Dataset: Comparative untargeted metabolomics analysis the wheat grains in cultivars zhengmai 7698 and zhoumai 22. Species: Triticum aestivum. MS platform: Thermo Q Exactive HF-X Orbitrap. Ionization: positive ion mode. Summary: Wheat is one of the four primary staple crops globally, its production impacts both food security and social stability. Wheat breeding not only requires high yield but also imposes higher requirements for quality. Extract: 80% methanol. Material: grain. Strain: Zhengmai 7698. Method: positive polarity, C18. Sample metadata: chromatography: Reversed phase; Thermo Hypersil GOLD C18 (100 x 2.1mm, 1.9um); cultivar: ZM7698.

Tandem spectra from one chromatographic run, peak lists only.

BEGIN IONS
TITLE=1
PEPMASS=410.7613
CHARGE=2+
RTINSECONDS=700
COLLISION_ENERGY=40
81.0705 14
86.0970 41
95.0861 13
97.0653 32
109.0652 34
125.0001 13
151.0756 12
163.0155 14
232.9285 23
319.1945 100
320.1987 16
337.2051 69
338.2081 12
339.2201 12
387.1907 46
387.6917 18
502.3291 60
503.3322 16
END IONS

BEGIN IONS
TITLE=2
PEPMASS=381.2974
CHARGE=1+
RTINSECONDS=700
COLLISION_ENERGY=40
84.9603 48
88.9531 20
158.9279 44
162.9207 60
176.9385 10
180.9311 16
186.9229 16
190.9158 20
204.9336 15
208.9259 19
214.9182 14
218.9109 19
232.9284 65
236.9212 100
250.9383 36
254.9318 49
366.8796 21
381.2993 68
END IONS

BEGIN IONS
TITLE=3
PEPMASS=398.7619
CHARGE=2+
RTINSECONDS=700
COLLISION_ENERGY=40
56.9656 14
57.0708 4
71.0736 7
86.0970 43
125.0001 15
163.0155 18
184.0738 6
295.1951 5
313.2050 10
319.1946 100
320.1980 16
321.2109 9
337.2050 58
338.2079 10
339.2209 9
419.2551 5
478.3292 76
479.3325 16
END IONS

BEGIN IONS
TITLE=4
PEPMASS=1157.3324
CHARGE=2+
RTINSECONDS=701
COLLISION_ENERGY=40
162.9472 7
163.0155 17
180.9579 11
184.0730 13
198.9689 6
300.9379 6
300.9817 11
319.1963 6
478.3298 19
502.3289 21
504.3464 9
777.5407 12
778.0400 18
778.5516 20
779.0549 14
833.9681 8
1029.7144 6
1157.3314 100
END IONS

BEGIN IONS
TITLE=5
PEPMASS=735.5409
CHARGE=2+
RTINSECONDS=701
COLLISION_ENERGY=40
136.9315 10
154.9418 9
184.0735 23
210.9684 5
214.9179 4
232.9284 8
283.1945 17
300.9624 5
319.1923 4
336.2218 13
354.2317 22
377.7602 5
455.1874 12
473.1977 40
487.2123 4
536.5028 5
654.5175 6
735.5408 100
END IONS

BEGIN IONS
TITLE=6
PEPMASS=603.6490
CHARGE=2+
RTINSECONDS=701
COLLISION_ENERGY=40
158.9279 27
186.9232 27
204.9334 16
214.9181 29
232.9286 68
238.8942 21
250.9389 22
256.9057 16
300.9795 21
319.1947 22
474.8369 15
478.3291 17
492.1947 100
492.8422 18
493.1980 22
585.1455 78
622.1502 23
715.1022 45
END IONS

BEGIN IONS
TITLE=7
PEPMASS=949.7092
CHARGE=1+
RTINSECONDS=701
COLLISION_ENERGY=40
67.0547 6
79.0546 2
81.0705 6
91.0545 3
93.0702 4
95.0858 3
95.9563 2
103.1310 2
143.8930 2
226.9864 2
300.9487 8
300.9867 4
308.8051 2
310.8841 2
489.5266 3
590.2438 2
633.8441 2
949.7092 100
END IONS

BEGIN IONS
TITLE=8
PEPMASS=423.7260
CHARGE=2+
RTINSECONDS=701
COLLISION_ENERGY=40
84.9576 20
84.9642 10
214.4032 5
232.9343 5
375.2756 16
376.2859 4
377.2930 37
378.2940 6
393.2870 21
394.2971 9
395.3026 100
396.3042 12
400.7234 30
401.2245 18
401.7237 4
409.3175 4
410.2747 5
423.7227 6
END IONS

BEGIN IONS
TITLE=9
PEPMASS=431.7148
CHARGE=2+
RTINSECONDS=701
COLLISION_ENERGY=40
84.9602 9
136.9311 14
154.9416 11
210.9682 9
306.2795 7
319.1942 18
337.2050 9
350.2365 9
362.2363 13
408.7117 100
409.2134 42
409.7152 6
422.7100 12
423.2109 6
424.1920 14
431.7145 44
455.1871 6
473.1971 11
END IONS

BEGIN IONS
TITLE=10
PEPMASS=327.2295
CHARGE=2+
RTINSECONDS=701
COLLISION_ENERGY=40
56.9636 9
56.9672 12
67.0567 9
81.0725 10
95.0881 9
131.0040 9
149.0148 10
196.1117 18
197.1196 10
232.9283 11
295.1945 24
313.2050 100
314.2086 9
317.1790 39
319.1945 21
327.2248 33
331.2156 28
337.2047 13
END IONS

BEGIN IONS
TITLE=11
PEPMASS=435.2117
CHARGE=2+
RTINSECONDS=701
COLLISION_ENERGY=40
84.9603 8
98.9758 14
110.9756 10
226.6035 16
232.9282 9
235.6091 8
295.1947 8
300.9598 8
313.2050 12
375.1904 13
396.7340 94
397.2367 15
405.7391 11
411.7054 12
412.2089 100
412.7103 47
419.7371 49
426.2051 14
END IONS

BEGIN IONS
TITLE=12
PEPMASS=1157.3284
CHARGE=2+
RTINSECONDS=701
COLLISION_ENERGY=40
162.9473 7
163.0155 17
180.9581 9
184.0740 14
198.0894 6
198.9685 10
221.6658 6
300.9735 12
319.1953 7
478.3298 20
502.3294 19
504.3451 6
777.5505 13
778.0427 16
778.5449 22
779.0496 9
833.9715 6
1157.3317 100
END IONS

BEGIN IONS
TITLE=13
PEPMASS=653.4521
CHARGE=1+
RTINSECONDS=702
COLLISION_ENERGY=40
56.9656 30
105.9530 25
211.0040 21
232.9291 49
300.9708 74
317.1775 100
319.1944 95
320.8177 24
337.2046 76
397.9091 25
END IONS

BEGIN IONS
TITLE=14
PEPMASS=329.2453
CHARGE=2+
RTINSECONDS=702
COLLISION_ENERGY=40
55.0551 25
56.9656 42
67.0550 42
69.0706 35
81.0705 44
84.9604 52
95.0860 40
131.0017 39
149.0124 42
197.1195 53
198.1269 20
215.6303 30
232.9281 43
319.1949 96
321.2115 39
329.2428 100
337.2049 63
339.2207 57
END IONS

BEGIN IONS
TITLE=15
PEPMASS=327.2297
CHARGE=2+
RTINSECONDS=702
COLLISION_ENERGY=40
56.9662 20
67.0557 13
81.0704 13
84.9603 7
93.0703 7
95.0860 10
131.0016 9
149.0120 12
196.1116 17
197.1195 13
232.9282 13
295.1945 21
313.2048 100
314.2078 9
317.1788 40
319.1943 22
331.2156 28
337.2044 15
END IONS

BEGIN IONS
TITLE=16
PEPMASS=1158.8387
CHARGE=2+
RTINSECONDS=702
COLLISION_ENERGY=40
162.9472 7
163.0155 15
180.9577 11
184.0736 12
198.0894 7
213.4934 53
300.9454 7
319.1952 9
478.3314 20
502.3286 11
504.3445 18
577.5241 6
778.5496 19
779.0524 19
779.5619 17
780.0612 10
834.9851 7
1158.8456 100
END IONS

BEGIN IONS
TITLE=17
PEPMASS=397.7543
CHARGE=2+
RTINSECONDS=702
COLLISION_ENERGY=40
56.9656 11
57.0707 3
71.0737 5
86.0969 36
110.9757 3
125.0000 12
163.0156 14
181.0261 3
184.0736 5
311.1896 3
313.2050 8
319.1942 100
337.2048 54
351.2206 8
419.2556 4
476.3136 7
478.3291 62
502.3296 6
END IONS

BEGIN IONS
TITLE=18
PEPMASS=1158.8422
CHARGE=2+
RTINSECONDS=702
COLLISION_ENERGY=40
163.0148 14
180.9577 12
184.0736 16
198.0893 7
198.9690 8
214.7020 37
214.7282 8
300.9510 9
300.9870 7
478.3281 17
502.3260 8
504.3450 22
778.5511 18
779.0496 24
779.5558 22
780.0565 11
834.9756 8
1158.8477 100
END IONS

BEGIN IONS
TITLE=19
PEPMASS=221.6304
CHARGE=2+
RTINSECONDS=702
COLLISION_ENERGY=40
58.0659 64
70.9810 8
84.9603 63
90.9772 50
96.0812 16
114.9184 19
132.9287 66
138.0915 18
160.9236 83
161.0121 9
162.1280 8
178.9342 45
188.9186 46
192.9113 9
196.9446 13
206.9292 100
216.9626 11
224.9397 62
END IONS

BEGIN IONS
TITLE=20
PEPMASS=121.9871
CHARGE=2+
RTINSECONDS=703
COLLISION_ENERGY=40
56.9655 30
58.9613 23
60.9584 11
62.3938 16
70.9811 15
71.9525 100
81.4645 9
82.9306 9
88.9532 64
89.9564 56
94.9441 11
106.9434 36
108.9594 19
156.3177 10
211.5608 9
214.6586 9
215.5229 62
215.5498 54
END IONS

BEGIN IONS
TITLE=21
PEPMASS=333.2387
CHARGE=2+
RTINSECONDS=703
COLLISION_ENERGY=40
56.9656 8
57.0707 14
71.0861 10
81.0704 6
84.9602 10
95.0861 6
140.0591 6
158.9278 8
214.1220 15
215.1301 12
232.9287 10
241.1113 32
250.9389 6
259.1216 10
313.2052 7
333.2374 100
353.1999 18
371.2106 9
END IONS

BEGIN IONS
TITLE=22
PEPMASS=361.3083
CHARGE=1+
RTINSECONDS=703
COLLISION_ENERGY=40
56.9656 9
84.9603 47
158.9279 59
176.9383 18
186.9230 18
204.9333 21
214.9178 23
215.0867 3
215.1245 8
222.9446 4
232.9284 100
246.9440 11
250.9387 43
264.9554 4
315.2076 4
331.1419 6
346.9076 5
348.2212 4
END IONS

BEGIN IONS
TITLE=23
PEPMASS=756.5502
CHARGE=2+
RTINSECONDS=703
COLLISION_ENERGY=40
104.1073 2
125.0001 16
163.0159 3
184.0735 100
283.1950 8
336.2214 9
354.2317 13
396.2426 6
469.2941 2
478.3295 4
502.3291 7
628.4231 3
756.5448 50
END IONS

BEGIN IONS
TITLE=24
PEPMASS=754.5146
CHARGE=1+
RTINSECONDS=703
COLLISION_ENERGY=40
56.9657 13
98.9755 5
128.0017 3
154.9419 3
184.0737 4
232.9282 5
283.1951 17
300.9716 12
301.2048 5
336.2217 14
354.2331 18
372.2444 3
396.2431 30
397.2486 3
500.2834 3
710.9846 3
711.1023 3
754.5245 100
END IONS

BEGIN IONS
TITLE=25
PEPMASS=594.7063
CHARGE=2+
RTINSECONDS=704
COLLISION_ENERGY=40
84.9602 19
86.0970 29
95.0861 11
158.9280 37
180.9579 10
186.9229 25
204.9336 16
213.9660 20
214.9178 49
232.9285 100
250.9389 42
310.9156 18
362.8864 17
576.5084 12
577.5195 30
594.7036 34
611.8944 60
612.8980 11
END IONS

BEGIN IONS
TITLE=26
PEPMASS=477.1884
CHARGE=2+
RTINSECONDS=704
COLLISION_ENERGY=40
84.9602 54
86.0969 97
125.0000 30
158.9277 32
163.0156 40
186.9230 32
214.9176 28
232.9283 65
250.9387 23
313.2049 21
319.1945 44
337.1585 22
337.2050 26
350.1661 19
364.8859 17
439.1800 44
439.6815 22
477.1882 100
END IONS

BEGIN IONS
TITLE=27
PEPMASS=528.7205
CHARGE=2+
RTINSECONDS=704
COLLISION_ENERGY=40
81.0704 14
84.9603 41
86.0970 38
158.9278 44
186.9227 27
204.9337 14
214.9178 51
232.9283 100
250.9388 38
292.9041 14
310.9156 27
481.9363 75
502.3293 13
514.3281 20
528.7191 35
575.5029 46
576.5063 13
842.5206 22
END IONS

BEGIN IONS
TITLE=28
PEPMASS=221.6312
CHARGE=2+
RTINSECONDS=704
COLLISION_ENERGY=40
58.0659 61
70.9811 8
84.9603 56
90.9772 43
96.0813 13
114.9183 16
132.9286 63
138.0915 18
160.9235 79
161.0118 7
174.9005 10
178.9342 43
188.9185 38
192.9112 13
196.9451 9
206.9291 100
224.9395 64
238.9550 7
END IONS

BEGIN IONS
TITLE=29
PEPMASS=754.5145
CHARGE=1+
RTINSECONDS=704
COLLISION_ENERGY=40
56.9655 17
86.0965 3
98.9757 4
109.9919 3
136.9314 4
158.9280 3
229.2106 2
232.9296 7
283.1939 12
300.9770 7
301.2055 4
336.2215 10
337.2272 3
354.2316 16
396.2423 32
397.2483 3
442.2128 2
754.5251 100
END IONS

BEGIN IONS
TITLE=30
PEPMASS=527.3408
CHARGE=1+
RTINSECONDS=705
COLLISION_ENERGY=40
56.9656 8
84.9603 100
86.0970 5
102.9709 5
158.9280 15
176.9398 4
186.9225 6
204.9348 4
213.8569 6
213.8835 10
214.9179 9
232.9283 27
250.9385 11
300.9620 5
362.8864 4
495.3148 13
513.3254 81
527.3412 9
END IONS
